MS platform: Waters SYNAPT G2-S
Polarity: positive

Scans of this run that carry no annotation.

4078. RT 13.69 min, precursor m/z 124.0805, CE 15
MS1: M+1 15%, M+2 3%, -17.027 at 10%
ProductMz  abundance
---------------------
75.825     0.23
87.126     0.46
87.173     0.24
107.053    1.00
124.077    0.60

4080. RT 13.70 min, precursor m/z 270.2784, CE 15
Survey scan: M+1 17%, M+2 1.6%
ProductMz  abundance
---------------------
164.057    0.61
165.064    0.52
184.029    0.43
185.031    0.58
185.038    0.52
197.036    0.60
199.033    0.80
213.035    1.00
214.035    0.48
215.026    0.33
225.032    0.50
225.076    0.45
226.042    0.77
240.054    0.41
240.061    0.28
241.065    0.70
242.066    0.83
270.280    1.00

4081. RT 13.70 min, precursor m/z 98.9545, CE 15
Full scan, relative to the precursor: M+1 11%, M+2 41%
ProductMz  abundance
---------------------
88.762     1.00

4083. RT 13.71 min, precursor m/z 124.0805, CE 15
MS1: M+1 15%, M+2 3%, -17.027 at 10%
ProductMz  abundance
---------------------
121.070    0.19
124.081    1.00

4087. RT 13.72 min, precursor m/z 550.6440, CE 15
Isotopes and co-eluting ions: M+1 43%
ProductMz  abundance
---------------------
96.884     0.02
100.068    0.01
189.779    0.01
223.141    0.01
227.197    0.01
283.262    0.01
298.348    0.09
299.350    0.01
322.938    0.01
325.346    0.01
330.684    0.01
383.151    0.02
395.822    0.01
441.320    0.01
489.480    0.02
492.009    0.01
528.912    0.01
550.643    1.00

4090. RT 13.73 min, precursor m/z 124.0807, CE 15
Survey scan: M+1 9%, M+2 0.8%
ProductMz  abundance
---------------------
83.054     0.36
96.051     1.00

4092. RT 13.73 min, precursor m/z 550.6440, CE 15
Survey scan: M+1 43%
ProductMz  abundance
---------------------
95.079     0.01
149.065    0.01
279.192    0.01
298.349    0.09
299.353    0.01
335.824    0.01
346.793    0.01
351.650    0.01
360.045    0.01
383.172    0.01
430.387    0.01
446.398    0.01
457.410    0.01
469.673    0.01
487.778    0.01
492.769    0.01
511.049    0.01
550.645    1.00

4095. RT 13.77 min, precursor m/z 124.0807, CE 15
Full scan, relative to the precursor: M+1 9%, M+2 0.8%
ProductMz  abundance
---------------------
83.054     1.00
124.080    0.46

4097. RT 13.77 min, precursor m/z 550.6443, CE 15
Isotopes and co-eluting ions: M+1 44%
ProductMz  abundance
---------------------
113.894    0.01
132.905    0.01
161.060    0.01
165.088    0.01
171.015    0.01
171.825    0.01
192.101    0.01
279.084    0.01
298.348    0.08
299.346    0.01
392.361    0.01
429.195    0.01
432.821    0.01
437.206    0.01
454.107    0.01
475.929    0.01
493.803    0.01
550.644    1.00

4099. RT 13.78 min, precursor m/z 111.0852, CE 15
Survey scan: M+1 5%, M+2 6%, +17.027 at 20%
ProductMz  abundance
---------------------
97.947     1.00
98.954     0.35
102.946    0.57
111.084    0.89

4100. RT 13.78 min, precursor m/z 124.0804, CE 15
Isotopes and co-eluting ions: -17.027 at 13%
ProductMz  abundance
---------------------
50.668     0.47
95.055     0.47
111.071    0.47
124.082    1.00

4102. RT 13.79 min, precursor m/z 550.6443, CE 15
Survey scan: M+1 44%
ProductMz  abundance
---------------------
227.199    0.01
239.054    0.01
283.269    0.01
293.065    0.01
296.332    0.02
298.348    0.11
299.345    0.01
367.010    0.01
388.421    0.01
420.015    0.01
459.807    0.01
515.678    0.01
542.717    0.01
550.643    1.00

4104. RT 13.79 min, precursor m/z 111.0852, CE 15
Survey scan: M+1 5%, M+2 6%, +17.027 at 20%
ProductMz  abundance
---------------------
70.057     0.22
85.069     1.00
97.949     0.47

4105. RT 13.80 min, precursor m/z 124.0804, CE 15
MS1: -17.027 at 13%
ProductMz  abundance
---------------------
108.036    1.00

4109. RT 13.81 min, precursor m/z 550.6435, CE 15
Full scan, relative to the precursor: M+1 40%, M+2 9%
ProductMz  abundance
---------------------
227.201    0.01
258.232    0.02
286.107    0.01
298.348    0.08
299.354    0.01
354.393    0.01
361.317    0.01
368.109    0.01
392.480    0.01
415.433    0.01
470.304    0.01
509.242    0.01
517.510    0.01
522.399    0.01
528.518    0.01
530.291    0.01
543.401    0.02
550.645    1.00

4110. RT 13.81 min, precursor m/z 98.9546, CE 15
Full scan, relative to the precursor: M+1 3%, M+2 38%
ProductMz  abundance
---------------------
51.358     0.39
68.460     1.00
83.705     0.48

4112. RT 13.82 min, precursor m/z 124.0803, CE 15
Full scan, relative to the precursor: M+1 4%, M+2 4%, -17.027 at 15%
ProductMz  abundance
---------------------
68.042     0.19
82.059     0.91
95.053     1.00
106.058    0.57
108.059    0.22
124.082    0.68

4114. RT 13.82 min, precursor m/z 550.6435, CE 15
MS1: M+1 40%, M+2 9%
ProductMz  abundance
---------------------
214.063    0.01
287.149    0.01
296.329    0.01
298.347    0.06
299.348    0.01
299.357    0.01
300.356    0.01
309.168    0.01
328.086    0.01
335.163    0.01
371.176    0.01
379.689    0.01
421.169    0.01
466.572    0.01
505.087    0.01
532.734    0.01
537.602    0.01
550.643    1.00

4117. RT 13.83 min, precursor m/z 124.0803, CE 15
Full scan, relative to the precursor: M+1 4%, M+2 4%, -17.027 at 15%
ProductMz  abundance
---------------------
122.089    0.92
124.079    1.00

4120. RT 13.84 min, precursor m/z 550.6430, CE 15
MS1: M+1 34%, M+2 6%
ProductMz  abundance
---------------------
115.069    0.01
115.104    0.01
161.131    0.02
246.076    0.02
257.862    0.01
296.332    0.01
298.347    0.17
320.982    0.03
348.887    0.01
403.757    0.01
428.385    0.01
453.248    0.01
488.124    0.01
495.925    0.01
499.335    0.02
542.442    0.01
542.478    0.01
550.645    1.00

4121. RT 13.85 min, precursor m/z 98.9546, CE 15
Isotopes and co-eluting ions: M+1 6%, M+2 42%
ProductMz  abundance
---------------------
73.020     1.00

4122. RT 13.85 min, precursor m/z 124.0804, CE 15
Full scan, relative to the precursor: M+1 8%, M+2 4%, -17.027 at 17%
ProductMz  abundance
---------------------
82.057     0.57
95.067     1.00
111.075    0.31

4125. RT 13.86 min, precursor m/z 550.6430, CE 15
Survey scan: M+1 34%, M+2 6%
ProductMz  abundance
---------------------
149.042    0.01
161.054    0.01
185.118    0.01
204.116    0.01
219.028    0.01
288.115    0.01
296.342    0.01
298.350    0.12
299.351    0.03
318.759    0.01
379.946    0.02
403.417    0.01
439.219    0.01
507.051    0.01
521.814    0.01
534.951    0.01
542.024    0.01
550.645    1.00

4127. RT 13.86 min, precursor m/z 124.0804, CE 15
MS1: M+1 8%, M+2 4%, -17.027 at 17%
ProductMz  abundance
---------------------
124.082    1.00
124.092    0.25

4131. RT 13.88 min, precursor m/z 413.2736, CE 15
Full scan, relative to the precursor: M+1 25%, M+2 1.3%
ProductMz  abundance
---------------------
91.050     0.16
117.040    0.14
141.060    0.13
155.896    0.12
192.142    0.17
200.964    0.13
241.978    0.17
250.004    0.13
297.218    0.14
301.146    0.12
313.137    0.15
316.707    0.12
326.969    0.13
327.968    0.13
347.036    0.15
358.316    0.17
396.406    0.12
413.272    1.00

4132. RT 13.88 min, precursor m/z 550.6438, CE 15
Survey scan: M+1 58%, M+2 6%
ProductMz  abundance
---------------------
95.077     0.01
112.961    0.02
227.194    0.01
241.142    0.01
241.305    0.01
269.113    0.01
293.131    0.01
298.347    0.08
310.308    0.01
325.204    0.03
377.314    0.01
388.858    0.01
412.165    0.01
426.041    0.01
443.805    0.01
504.739    0.02
519.721    0.01
550.644    1.00

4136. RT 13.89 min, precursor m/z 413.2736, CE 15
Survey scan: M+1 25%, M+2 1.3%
ProductMz  abundance
---------------------
81.062     0.12
99.071     0.08
101.054    0.08
117.063    0.10
131.082    0.08
147.079    0.09
151.070    0.09
198.137    0.10
256.276    0.08
284.181    0.08
289.097    0.18
301.147    0.21
315.285    0.16
337.779    0.08
348.887    0.08
372.247    0.14
375.282    0.13
413.274    1.00

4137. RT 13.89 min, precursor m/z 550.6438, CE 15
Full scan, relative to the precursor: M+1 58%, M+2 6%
ProductMz  abundance
---------------------
90.056     0.01
208.068    0.01
213.143    0.01
239.236    0.01
298.346    0.09
299.348    0.02
300.350    0.01
353.287    0.01
438.334    0.01
441.042    0.01
454.323    0.01
469.881    0.01
480.749    0.01
482.234    0.02
488.337    0.01
531.753    0.02
535.788    0.01
550.645    1.00

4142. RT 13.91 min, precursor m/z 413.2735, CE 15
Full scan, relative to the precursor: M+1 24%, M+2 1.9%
ProductMz  abundance
---------------------
145.094    0.10
150.095    0.07
157.159    0.26
195.072    0.15
247.243    0.07
255.170    0.07
281.819    0.11
301.149    0.09
302.176    0.09
303.860    0.15
304.928    0.14
308.038    0.07
336.135    0.13
345.239    0.10
347.085    0.15
358.183    0.06
362.844    0.11
413.272    1.00

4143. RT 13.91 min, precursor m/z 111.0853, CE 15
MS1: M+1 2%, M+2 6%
ProductMz  abundance
---------------------
55.927     0.25
70.058     0.24
75.102     0.19
80.051     0.36
95.053     1.00
98.946     0.42
101.939    0.16
111.084    0.54
111.089    0.23

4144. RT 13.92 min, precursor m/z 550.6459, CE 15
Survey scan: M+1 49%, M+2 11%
ProductMz  abundance
---------------------
55.012     0.02
200.978    0.01
210.136    0.02
223.059    0.01
227.202    0.04
279.105    0.01
283.076    0.02
285.097    0.01
298.347    0.13
299.344    0.02
300.725    0.02
390.389    0.01
408.678    0.01
461.126    0.02
486.776    0.01
529.674    0.01
535.860    0.01
550.645    1.00

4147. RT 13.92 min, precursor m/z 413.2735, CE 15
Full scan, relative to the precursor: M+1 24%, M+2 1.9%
ProductMz  abundance
---------------------
129.061    0.06
133.097    0.15
135.112    0.07
136.999    0.21
139.066    0.08
184.035    0.09
200.091    0.07
233.126    0.09
247.039    0.07
247.240    0.11
252.946    0.14
292.104    0.10
305.131    0.08
310.217    0.12
357.278    0.08
377.163    0.09
381.173    0.19
413.274    1.00

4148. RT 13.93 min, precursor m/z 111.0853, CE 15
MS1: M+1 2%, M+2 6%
ProductMz  abundance
---------------------
87.616     0.11
100.951    0.12
111.086    1.00

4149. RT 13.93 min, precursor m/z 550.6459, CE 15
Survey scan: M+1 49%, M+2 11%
ProductMz  abundance
---------------------
115.068    0.01
122.916    0.01
191.007    0.01
225.970    0.01
281.224    0.01
296.333    0.03
298.347    0.13
311.292    0.03
313.903    0.01
316.155    0.01
339.316    0.02
371.414    0.02
372.175    0.01
507.176    0.01
532.521    0.01
532.930    0.01
534.349    0.02
550.644    1.00

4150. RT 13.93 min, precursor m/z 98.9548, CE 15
ProductMz  abundance
---------------------
50.608     0.82
70.482     1.00

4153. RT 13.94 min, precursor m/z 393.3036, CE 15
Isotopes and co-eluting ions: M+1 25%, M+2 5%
ProductMz  abundance
---------------------
92.969     0.03
122.028    0.03
136.075    0.05
139.817    0.06
150.019    0.03
176.112    0.05
188.916    0.04
191.184    0.05
222.948    0.04
237.221    0.11
242.044    0.03
252.118    0.03
280.049    0.03
297.186    0.05
320.829    0.03
331.894    0.06
371.324    0.03
393.301    1.00

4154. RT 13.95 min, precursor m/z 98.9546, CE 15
ProductMz  abundance
---------------------
58.243     1.00

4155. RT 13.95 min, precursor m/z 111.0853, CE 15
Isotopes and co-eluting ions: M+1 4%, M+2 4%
ProductMz  abundance
---------------------
57.285     0.88
59.440     0.45
66.753     0.45
71.905     0.45
98.955     1.00
111.086    0.48

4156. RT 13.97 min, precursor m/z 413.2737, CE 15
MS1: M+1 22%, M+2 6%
ProductMz  abundance
---------------------
94.966     0.65
144.988    0.74
192.120    0.44
193.085    0.40
203.176    1.00
205.113    0.38
238.157    0.68
240.123    0.40
245.092    0.77
248.103    0.65
300.005    0.45
302.797    0.41
321.124    0.90
340.193    0.56
366.377    0.44
373.165    0.40
397.279    0.68
413.268    0.58

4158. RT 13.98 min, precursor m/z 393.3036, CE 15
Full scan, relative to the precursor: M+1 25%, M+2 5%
ProductMz  abundance
---------------------
125.090    0.09
149.017    0.10
201.042    0.13
215.085    0.15
223.144    0.16
225.104    0.09
225.113    0.18
225.159    0.17
240.057    0.12
241.064    0.08
251.773    0.10
277.143    0.13
282.150    0.16
310.136    0.10
313.854    0.12
336.272    0.09
352.914    0.12
393.304    1.00

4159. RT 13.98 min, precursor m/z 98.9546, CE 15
ProductMz  abundance
---------------------
96.248     1.00

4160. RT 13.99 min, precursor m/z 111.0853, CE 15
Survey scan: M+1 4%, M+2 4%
ProductMz  abundance
---------------------
82.464     0.82
111.086    1.00

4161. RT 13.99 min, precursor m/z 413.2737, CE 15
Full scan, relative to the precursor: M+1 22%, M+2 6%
ProductMz  abundance
---------------------
99.019     0.11
122.064    0.35
146.068    0.28
161.079    0.14
169.097    0.13
173.128    0.28
175.129    0.09
202.164    0.08
225.159    0.15
242.060    0.15
245.189    0.09
256.153    0.16
257.061    0.19
307.080    0.09
327.082    0.10
328.965    0.09
378.419    0.10
413.276    1.00

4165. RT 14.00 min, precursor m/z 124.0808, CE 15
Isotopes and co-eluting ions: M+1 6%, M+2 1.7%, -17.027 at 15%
ProductMz  abundance
---------------------
56.333     0.32
73.228     0.43
83.053     0.62
96.781     0.33
118.792    0.48
124.079    1.00

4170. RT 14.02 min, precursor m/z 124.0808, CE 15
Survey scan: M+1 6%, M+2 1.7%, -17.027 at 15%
ProductMz  abundance
---------------------
102.041    0.90
107.066    0.41
124.079    1.00
124.084    0.29

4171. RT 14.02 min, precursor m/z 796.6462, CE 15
ProductMz  abundance
---------------------
226.928    0.02
227.198    1.00
228.202    0.15
233.070    0.02
281.119    0.04
296.205    0.03
312.979    0.02
505.902    0.05
697.068    0.02
796.647    0.60

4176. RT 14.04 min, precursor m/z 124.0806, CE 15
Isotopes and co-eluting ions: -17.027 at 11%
ProductMz  abundance
---------------------
100.703    0.90
111.086    1.00
115.890    0.38

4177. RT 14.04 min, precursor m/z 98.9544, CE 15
ProductMz  abundance
---------------------
68.901     1.00

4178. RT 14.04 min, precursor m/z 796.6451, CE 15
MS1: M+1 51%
ProductMz  abundance
---------------------
227.198    1.00
228.202    0.08
779.870    0.02
796.642    0.16

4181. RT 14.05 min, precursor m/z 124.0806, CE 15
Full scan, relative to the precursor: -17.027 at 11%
ProductMz  abundance
---------------------
80.041     0.28
85.044     0.16
100.949    0.13
124.082    1.00

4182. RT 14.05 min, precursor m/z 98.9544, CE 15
ProductMz  abundance
---------------------
60.959     1.00

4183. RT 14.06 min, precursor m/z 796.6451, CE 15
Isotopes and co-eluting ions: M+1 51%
ProductMz  abundance
---------------------
199.127    0.03
227.197    1.00
228.203    0.16
796.643    0.37

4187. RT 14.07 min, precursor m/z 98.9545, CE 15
ProductMz  abundance
---------------------
57.552     0.40
63.464     0.29
85.295     1.00

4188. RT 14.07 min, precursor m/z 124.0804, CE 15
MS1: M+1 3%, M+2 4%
ProductMz  abundance
---------------------
80.041     0.21
109.071    1.00

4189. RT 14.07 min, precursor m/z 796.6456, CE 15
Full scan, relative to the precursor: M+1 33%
ProductMz  abundance
---------------------
81.063     0.03
227.197    1.00
228.202    0.13
229.200    0.02
523.447    0.02
638.566    0.02
740.463    0.02
796.647    0.39

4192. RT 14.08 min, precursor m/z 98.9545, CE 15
ProductMz  abundance
---------------------
76.626     1.00
80.981     0.68

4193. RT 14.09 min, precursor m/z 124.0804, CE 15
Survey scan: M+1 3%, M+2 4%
ProductMz  abundance
---------------------
77.033     0.34
85.042     1.00
108.057    0.40
109.069    0.37
124.078    0.29

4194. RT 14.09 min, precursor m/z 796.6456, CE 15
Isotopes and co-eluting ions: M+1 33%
ProductMz  abundance
---------------------
109.093    0.02
227.197    1.00
228.201    0.11
623.037    0.02
711.722    0.02
796.646    0.47

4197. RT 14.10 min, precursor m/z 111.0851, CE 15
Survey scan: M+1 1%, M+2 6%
ProductMz  abundance
---------------------
65.992     0.37
81.038     0.30
95.051     0.20
111.083    1.00

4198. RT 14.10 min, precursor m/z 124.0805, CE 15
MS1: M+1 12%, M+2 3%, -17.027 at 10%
ProductMz  abundance
---------------------
81.037     0.36
84.073     0.60
107.052    0.41
108.047    0.44
110.064    0.40
124.080    1.00

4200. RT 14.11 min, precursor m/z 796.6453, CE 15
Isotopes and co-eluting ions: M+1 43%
ProductMz  abundance
---------------------
227.198    1.00
228.201    0.13
512.085    0.04
608.870    0.02
796.642    0.27

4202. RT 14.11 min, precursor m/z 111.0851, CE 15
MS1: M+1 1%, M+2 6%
ProductMz  abundance
---------------------
83.850     0.41
98.955     0.48
111.085    1.00

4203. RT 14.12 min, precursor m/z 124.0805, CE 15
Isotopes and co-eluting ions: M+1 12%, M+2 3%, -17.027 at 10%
ProductMz  abundance
---------------------
111.086    1.00
119.890    0.26
124.077    0.39

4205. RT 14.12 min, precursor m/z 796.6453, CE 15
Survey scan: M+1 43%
ProductMz  abundance
---------------------
72.083     0.02
115.070    0.02
227.198    1.00
228.199    0.14
228.206    0.02
267.157    0.03
284.890    0.08
323.145    0.02
582.357    0.02
661.929    0.03
713.510    0.02
796.648    0.45

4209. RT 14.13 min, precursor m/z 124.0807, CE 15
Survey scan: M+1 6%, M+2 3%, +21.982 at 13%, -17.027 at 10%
ProductMz  abundance
---------------------
97.022     0.85
110.077    0.23
117.877    0.47
124.082    1.00

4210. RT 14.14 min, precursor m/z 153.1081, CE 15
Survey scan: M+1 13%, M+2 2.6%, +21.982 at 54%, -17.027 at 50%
ProductMz  abundance
---------------------
85.940     0.21
112.082    1.00
114.094    0.76
135.087    0.24
153.109    0.32

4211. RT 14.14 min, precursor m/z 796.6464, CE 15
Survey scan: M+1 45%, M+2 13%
ProductMz  abundance
---------------------
227.198    1.00
228.201    0.13
311.300    0.02
337.291    0.03
720.858    0.04
796.645    0.32

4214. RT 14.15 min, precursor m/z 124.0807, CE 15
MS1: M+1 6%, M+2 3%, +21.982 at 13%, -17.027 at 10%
ProductMz  abundance
---------------------
81.040     1.00
82.058     0.65
107.054    0.44
108.060    0.88
124.080    0.35

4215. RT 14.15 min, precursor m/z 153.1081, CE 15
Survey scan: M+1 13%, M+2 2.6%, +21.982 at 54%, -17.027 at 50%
ProductMz  abundance
---------------------
97.057     0.75
104.053    1.00
135.037    0.42
153.107    0.78

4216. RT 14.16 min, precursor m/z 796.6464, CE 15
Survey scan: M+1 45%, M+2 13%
ProductMz  abundance
---------------------
227.197    1.00
228.202    0.14
255.229    0.02
272.235    0.02
382.767    0.03
474.427    0.02
483.367    0.02
592.899    0.02
611.320    0.02
676.909    0.03
729.429    0.03
755.899    0.02
796.646    0.74

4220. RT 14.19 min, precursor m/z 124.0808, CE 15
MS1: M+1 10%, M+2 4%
ProductMz  abundance
---------------------
83.054     0.33
89.928     0.91
97.069     1.00
107.053    0.58
124.077    0.36

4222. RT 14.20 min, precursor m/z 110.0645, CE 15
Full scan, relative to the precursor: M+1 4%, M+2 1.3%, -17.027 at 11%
ProductMz  abundance
---------------------
70.057     0.83
98.953     0.42
110.065    1.00

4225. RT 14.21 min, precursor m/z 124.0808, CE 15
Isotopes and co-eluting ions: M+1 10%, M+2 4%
ProductMz  abundance
---------------------
111.068    0.84
124.082    1.00

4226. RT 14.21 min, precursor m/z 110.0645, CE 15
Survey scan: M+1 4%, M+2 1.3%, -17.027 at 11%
ProductMz  abundance
---------------------
96.060     0.30
102.947    0.22
110.062    1.00
110.066    0.42
